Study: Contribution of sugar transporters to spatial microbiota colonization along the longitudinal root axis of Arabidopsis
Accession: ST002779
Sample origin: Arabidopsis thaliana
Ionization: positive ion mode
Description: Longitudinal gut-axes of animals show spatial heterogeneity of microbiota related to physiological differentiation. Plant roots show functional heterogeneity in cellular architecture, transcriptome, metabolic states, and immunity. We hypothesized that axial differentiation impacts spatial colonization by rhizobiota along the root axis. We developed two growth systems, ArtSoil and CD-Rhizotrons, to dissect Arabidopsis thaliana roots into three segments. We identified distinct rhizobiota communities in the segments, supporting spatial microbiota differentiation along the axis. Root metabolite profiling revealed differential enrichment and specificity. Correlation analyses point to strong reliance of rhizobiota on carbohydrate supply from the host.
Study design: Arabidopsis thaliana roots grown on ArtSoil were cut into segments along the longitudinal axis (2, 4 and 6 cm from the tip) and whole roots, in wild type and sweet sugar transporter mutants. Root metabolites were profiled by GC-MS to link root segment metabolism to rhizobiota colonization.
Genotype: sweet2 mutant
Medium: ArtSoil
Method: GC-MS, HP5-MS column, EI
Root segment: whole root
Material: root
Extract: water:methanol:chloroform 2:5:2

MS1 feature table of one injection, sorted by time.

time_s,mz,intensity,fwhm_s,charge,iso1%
885,187.1,1.2e4,2,-,-
885,88.0,1.1e4,2,-,-
885,214.1,1.1e4,2,-,-
885,86.0,1.0e4,2,-,-
885,99.0,1.0e4,3,-,-
885,87.0,9.6e3,3,-,-
885,290.1,9.4e3,2,-,-
885,126.0,9.4e3,3,-,-
885,141.1,9.4e3,2,-,-
885,151.0,9.2e3,2,-,-
885,85.0,7.5e3,2,-,-
885,70.0,7.3e3,2,-,-
885,316.1,6.9e3,2,-,-
885,432.2,6.4e3,3,-,-
885,67.0,6.2e3,3,-,-
885,61.0,5.6e3,3,-,-
885,154.0,5.3e3,2,-,-
885,185.1,4.9e3,2,-,-
885,111.0,4.7e3,3,-,-
885,420.2,4.6e3,2,-,-
885,335.1,4.4e3,2,-,-
885,258.1,4.4e3,2,-,-
885,315.1,3.9e3,2,-,-
885,351.1,3.6e3,2,-,-
885,184.0,3.3e3,3,-,-
885,80.0,3.1e3,3,-,-
885,181.0,2.7e3,2,-,-
885,284.1,2.6e3,2,-,-
885,138.0,2.4e3,2,-,-
885,197.0,2.0e3,2,-,-
885,96.0,1.9e3,3,-,-
885,174.1,1.6e4,2,-,-
885,228.1,1.5e4,2,-,-
885,260.1,1.5e4,2,-,-
885,345.2,1.4e4,2,-,-
885,113.0,1.3e4,2,-,-
885,448.2,1.3e4,2,1,43
885,330.1,1.2e4,2,-,-
885,82.0,1.2e4,2,-,-
885,240.1,1.2e4,2,-,-
